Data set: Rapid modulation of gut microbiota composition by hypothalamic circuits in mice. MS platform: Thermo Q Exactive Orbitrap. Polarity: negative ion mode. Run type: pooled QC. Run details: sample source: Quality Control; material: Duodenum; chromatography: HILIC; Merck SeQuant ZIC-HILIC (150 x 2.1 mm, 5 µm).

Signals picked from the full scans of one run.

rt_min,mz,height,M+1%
11.08,325.239,4.4e4,-
11.08,172.063,2.9e4,-
11.08,297.113,2.8e4,-
11.14,140.987,5.7e5,-
11.14,208.040,5.5e5,-
11.14,172.959,5.3e5,-
11.14,128.934,4.9e5,-
11.14,331.162,3.9e5,-
11.14,232.932,3.8e5,-
11.14,304.151,3.6e5,-
11.14,68.996,3.4e5,-
11.14,187.943,2.9e5,-
11.14,235.954,2.9e5,-
11.14,175.026,2.4e5,-
11.14,129.977,2.3e5,-
11.14,274.140,2.2e5,-
11.14,203.937,2.2e5,-
11.14,345.178,1.9e5,-
11.14,302.047,1.8e5,-
11.14,229.938,1.7e5,-
11.14,242.053,1.6e5,-
11.14,98.950,1.4e5,-
11.14,92.011,1.0e5,-
11.14,130.931,9.6e4,-
11.14,72.993,8.2e4,-
11.14,84.010,8.1e4,-
11.14,135.972,7.7e4,-
11.14,157.977,7.5e4,-
11.14,514.284,6.6e4,-
11.14,159.067,6.5e4,-
11.14,137.026,6.5e4,-
11.14,197.068,5.4e4,-
11.14,255.010,5.3e4,-
11.14,220.961,3.8e4,-
11.14,372.189,3.5e4,-
11.19,77.029,5.1e5,-
11.19,72.009,4.2e5,-
11.19,237.088,2.7e5,-
11.19,196.029,2.4e5,-
11.19,75.013,2.2e5,-
11.19,116.930,8.7e4,-
11.19,155.000,8.3e4,-
11.19,233.930,6.6e4,-
11.19,190.019,5.5e4,-
11.19,173.958,4.8e4,-
11.19,450.286,4.6e4,-
11.19,686.143,4.1e4,-
11.19,63.993,3.2e4,-
11.24,256.050,2.8e5,-
11.24,88.005,4.9e4,-
11.24,73.971,3.2e4,-
11.30,89.044,3.9e5,-
11.30,90.980,3.5e5,-
11.30,273.020,2.4e5,-
11.30,214.024,1.2e5,-
11.30,174.100,8.8e4,-
11.30,423.275,6.1e4,-
11.30,181.038,4.5e4,-
11.35,266.037,1.1e5,-
11.35,267.072,8.9e4,-
11.35,230.115,7.6e4,-
11.35,215.039,7.0e4,-
11.35,194.104,3.0e4,-
11.40,78.959,3.5e5,-
11.40,203.104,2.8e5,-
11.40,178.974,2.6e5,-
11.40,201.008,1.9e5,-
11.40,156.992,1.8e5,-
11.40,136.864,8.3e4,-
11.40,361.173,5.8e4,-
11.40,139.005,4.6e4,-
11.45,86.000,3.6e5,-
11.45,132.869,2.5e5,-
11.45,134.866,1.6e5,-
11.45,254.982,1.5e5,-
11.45,182.998,1.2e5,-
11.45,217.992,7.4e4,-
11.45,125.001,6.1e4,-
11.45,114.021,5.8e4,-
11.45,403.307,4.4e4,-
11.51,337.078,6.0e5,-
11.51,91.027,3.7e5,-
11.51,147.044,2.8e5,-
11.51,168.029,2.2e5,-
11.51,220.048,2.0e5,-
11.51,303.233,1.6e5,-
11.51,296.982,7.3e4,-
11.51,289.068,4.9e4,-
11.51,103.005,4.4e4,-
11.51,73.030,4.1e4,-
11.51,308.099,3.9e4,-
11.51,401.292,3.8e4,-
11.51,199.073,3.3e4,-
11.51,63.962,2.9e4,-
11.51,189.041,2.9e4,-
11.56,195.052,4.6e5,-
11.56,193.036,4.3e5,-
11.56,151.057,4.1e5,-
11.56,222.027,3.8e4,-
11.62,134.050,4.6e5,-
11.62,174.042,1.0e5,-
11.62,171.079,7.3e4,-
11.62,172.099,5.1e4,-
11.62,118.024,5.1e4,-
11.67,396.046,1.7e5,-
11.72,90.981,4.0e5,-
11.72,414.043,1.4e5,-
11.72,91.022,6.1e4,-
11.72,208.083,5.2e4,-
11.78,656.886,5.7e5,-
11.78,724.875,3.5e5,-
11.78,792.862,1.9e5,-
11.78,127.003,1.4e5,-
11.78,267.072,5.6e4,-
11.78,860.853,5.3e4,-
11.78,258.916,4.9e4,-
11.83,102.958,1.9e5,-
11.83,127.053,1.3e5,-
11.83,91.991,7.0e4,-
11.83,306.919,5.8e4,-
11.83,482.030,5.1e4,-
11.83,261.022,4.6e4,-
11.83,238.932,4.3e4,-
11.88,323.029,5.4e5,-
11.88,203.977,4.3e5,-
11.88,91.028,4.1e5,-
11.88,61.988,3.0e5,-
11.88,157.013,1.7e5,-
11.88,391.016,1.7e5,-
11.88,91.013,1.5e5,-
11.88,265.950,6.9e4,-
11.94,158.058,2.1e5,-
11.99,74.025,3.1e5,-
11.99,91.027,3.0e5,-
11.99,189.089,2.7e5,-
11.99,267.021,1.8e5,-
11.99,138.032,3.8e4,-
12.04,176.031,5.9e5,-
12.04,216.024,4.3e5,-
12.04,113.037,3.3e5,-
12.04,114.021,1.6e5,-
12.04,77.029,1.6e5,-
12.04,107.040,1.1e5,-
12.04,136.036,8.3e4,-
12.04,229.004,7.8e4,-
12.04,72.009,4.6e4,-
12.04,230.040,4.4e4,-
12.04,173.058,3.1e4,-
12.10,131.036,2.9e5,-
12.10,74.025,2.6e5,-
12.10,212.042,2.6e5,-
12.10,200.019,2.5e5,-
12.10,217.008,2.0e5,-
12.10,205.029,1.9e5,-
12.10,185.023,1.8e5,-
12.10,222.019,1.5e5,-
12.10,238.995,1.2e5,-
12.10,139.005,4.3e4,-
12.15,227.011,1.4e5,-
12.15,222.000,1.4e5,-
12.15,182.981,8.7e4,-
12.15,294.997,7.8e4,-
12.15,90.985,5.6e4,-
12.15,306.982,5.1e4,-
12.15,156.006,4.9e4,-
12.15,124.016,4.1e4,-
12.15,129.032,3.6e4,-
12.21,289.987,9.4e4,-
12.21,135.972,7.3e4,-
12.21,239.078,6.0e4,-
12.21,125.001,4.8e4,-
12.21,144.047,4.6e4,-
12.21,357.975,3.6e4,-
12.21,173.958,3.4e4,-
12.26,174.003,2.3e5,-
12.26,316.948,2.1e5,-
12.26,208.055,3.7e4,-
12.26,213.911,3.4e4,-
12.26,211.914,3.3e4,-
12.31,68.995,3.0e5,-
12.31,359.169,2.9e5,-
12.31,229.011,5.8e4,-
12.31,188.934,2.9e4,-
12.37,215.033,3.1e5,-
12.37,172.959,2.6e5,-
12.37,66.010,1.4e5,-
12.37,142.983,9.9e4,-
12.37,269.088,6.2e4,-
12.37,82.955,5.0e4,-
12.37,238.932,4.9e4,-
12.37,116.909,4.6e4,-
12.37,159.067,4.0e4,-
12.37,401.926,3.7e4,-
12.37,166.015,3.2e4,-
12.37,84.991,3.1e4,-
12.37,278.930,2.9e4,-
12.37,201.002,2.9e4,-
12.37,220.962,2.9e4,-
12.42,140.987,4.7e5,-
12.42,218.964,3.4e5,-
12.42,102.958,1.5e5,-
12.42,435.119,1.5e5,-
12.42,347.040,6.9e4,-
12.42,333.939,5.6e4,-
12.42,134.001,5.5e4,-
12.42,147.964,5.0e4,-
12.42,170.945,4.1e4,-
12.42,326.903,3.8e4,-
12.42,394.891,3.4e4,-
12.42,400.279,3.1e4,-
12.42,82.946,3.0e4,-
12.42,306.919,2.7e4,-
12.47,90.981,3.9e5,-
12.47,208.935,1.5e5,-
12.47,148.971,7.5e4,-
12.47,236.954,7.5e4,-
12.47,113.001,7.0e4,-
12.47,262.989,6.8e4,-
12.47,232.925,6.1e4,-
12.47,185.013,4.3e4,-
12.47,126.906,4.3e4,-
12.47,84.944,3.4e4,-
12.52,175.073,4.7e5,-
12.52,300.049,1.7e5,-
12.52,146.940,1.4e5,-
12.52,197.964,1.1e5,-
12.52,237.950,6.5e4,-
12.52,225.000,5.8e4,-
12.52,104.955,5.2e4,-
12.52,286.951,4.5e4,-
12.52,118.905,4.3e4,-
12.52,280.029,4.1e4,-
12.52,194.104,3.8e4,-
12.52,151.062,2.8e4,-
12.52,115.016,2.6e4,-
12.52,178.052,2.6e4,-
12.58,237.084,5.4e5,-
12.58,549.166,2.7e5,-
12.58,310.063,1.5e5,-
12.58,159.973,8.7e4,-
12.58,313.931,6.6e4,-
12.58,62.985,4.6e4,-
12.58,84.010,4.4e4,-
12.58,227.141,2.9e4,-
12.58,514.284,2.9e4,-
12.58,143.073,2.6e4,-
12.63,129.040,5.2e5,-
12.63,142.052,3.8e5,-
12.63,182.986,2.7e5,-
12.63,90.980,2.1e5,-
12.63,144.031,1.6e5,-
12.63,187.098,1.6e5,-
12.63,125.026,1.5e5,-
12.63,134.050,1.2e5,-
12.63,201.125,1.1e5,-
12.63,144.068,1.1e5,-
12.63,313.238,9.8e4,-
12.63,156.068,7.2e4,-
12.63,289.068,7.0e4,-
12.63,271.227,5.5e4,-
12.63,168.982,3.3e4,-
12.63,144.993,3.2e4,-
12.63,90.977,2.8e4,-
12.69,68.996,3.3e5,-
12.69,153.032,3.6e4,-
12.74,246.109,2.3e5,-
12.74,299.026,2.3e5,-
12.74,350.024,1.5e5,-
12.74,451.268,1.1e5,-
12.74,148.045,1.0e5,-
12.74,127.053,3.8e4,-
12.74,173.058,3.4e4,-
12.74,78.958,3.1e4,-
12.74,362.875,3.0e4,-
12.80,242.052,5.1e5,-
12.80,276.120,6.9e4,-
12.80,213.125,4.8e4,-
12.85,102.021,3.0e5,-
12.85,91.029,2.7e5,-
12.85,116.037,2.5e5,-
12.85,185.058,5.3e4,-
12.90,90.981,4.4e5,-
12.90,549.166,3.7e5,23
12.90,91.027,2.4e5,-
12.90,165.043,2.3e5,-
12.90,158.083,1.7e5,-
12.90,566.158,1.3e5,-
12.90,233.930,6.7e4,-
12.90,180.932,5.1e4,-
12.90,144.925,3.6e4,-
12.90,73.030,2.9e4,-
12.96,175.073,2.4e5,-
12.96,175.026,2.3e5,-
12.96,187.943,1.8e5,-
12.96,232.932,1.6e5,-
12.96,254.015,7.7e4,-
12.96,78.959,6.8e4,-
12.96,126.021,5.3e4,-
12.96,192.034,3.7e4,-
12.96,226.997,2.7e4,-
13.01,164.958,5.7e5,-
13.01,205.084,4.6e5,-
13.01,91.028,3.6e5,-
13.01,248.922,3.4e5,-
13.01,142.976,3.3e5,-
13.01,115.005,3.0e5,-
13.01,134.866,2.9e5,-
13.01,216.099,2.6e5,-
13.01,159.966,2.2e5,-
13.01,90.980,1.8e5,-
13.01,174.948,1.2e5,-
13.01,116.930,9.1e4,-
13.01,254.927,6.6e4,-
13.01,268.079,6.3e4,-
13.01,107.995,6.0e4,-
13.01,336.887,5.6e4,-
13.01,300.932,5.0e4,-
13.01,259.022,5.0e4,-
13.01,238.021,4.5e4,-
13.01,156.926,3.6e4,-
13.01,69.009,3.3e4,-
13.01,240.911,2.9e4,-
13.01,280.029,2.8e4,-
13.06,132.869,5.6e5,-
13.06,181.948,2.4e5,-
13.06,194.947,2.3e5,-
13.06,232.945,1.8e5,-
13.06,216.929,1.7e5,-
13.06,233.078,1.3e5,-
13.06,154.929,1.2e5,-
13.06,188.982,7.0e4,-
13.06,249.935,6.2e4,-
13.06,314.905,5.8e4,-
13.06,301.906,5.1e4,-
13.06,176.937,4.4e4,-
13.06,371.266,3.4e4,-
13.06,202.930,3.4e4,-
13.06,183.056,2.8e4,-
13.06,186.935,2.8e4,-
13.12,284.916,7.7e4,-
13.17,352.903,3.4e4,-
13.17,271.228,2.3e4,-
13.23,182.997,1.3e5,-
13.23,63.993,6.7e4,-
13.23,91.023,5.2e4,-
13.23,138.861,3.2e4,-
13.23,248.078,2.8e4,-
13.28,68.996,3.7e5,-
13.28,267.146,2.4e5,-
13.28,119.948,2.1e5,-
13.28,162.840,1.6e5,-
13.28,136.864,1.5e5,-
13.28,157.977,1.5e5,-
13.28,217.992,1.3e5,-
13.28,202.084,8.1e4,-
13.28,96.010,7.8e4,-
13.28,130.959,7.7e4,-
13.28,121.945,7.6e4,-
13.28,327.233,6.3e4,-
13.28,147.964,3.8e4,-
13.28,196.895,3.8e4,-
13.28,400.280,3.4e4,-
13.28,164.837,3.2e4,-
13.28,135.052,3.1e4,-
13.28,514.283,2.7e4,-
13.33,187.862,1.8e5,-
13.33,160.843,1.4e5,-
13.33,189.859,1.2e5,-
13.33,182.998,1.1e5,-
13.33,229.937,8.9e4,-
13.33,317.110,6.1e4,-
13.33,91.991,5.7e4,-
13.33,267.953,5.3e4,-
13.33,221.903,5.1e4,-
13.33,181.038,3.9e4,-
13.33,249.922,3.6e4,-
13.38,390.870,4.8e4,-
13.38,121.006,3.9e4,-
13.38,313.099,3.3e4,-
13.38,666.164,2.9e4,-
13.38,155.875,2.5e4,-
13.44,255.010,1.1e5,-
13.44,173.010,3.7e4,-
13.44,325.239,3.7e4,-
13.44,174.100,2.4e4,-
13.49,273.020,5.0e5,-
13.49,333.059,2.4e5,-
13.49,292.072,1.4e5,-
13.49,294.069,5.7e4,-
13.49,362.050,2.3e4,-
13.55,370.089,3.3e5,-
13.55,319.091,3.0e5,-
13.55,386.034,1.9e5,-
13.55,354.073,1.6e5,-
13.55,310.932,8.2e4,-
13.55,174.042,5.3e4,-
13.55,172.099,3.4e4,-
13.55,127.053,2.5e4,-
13.60,161.058,3.9e5,-
13.60,438.076,8.7e4,-
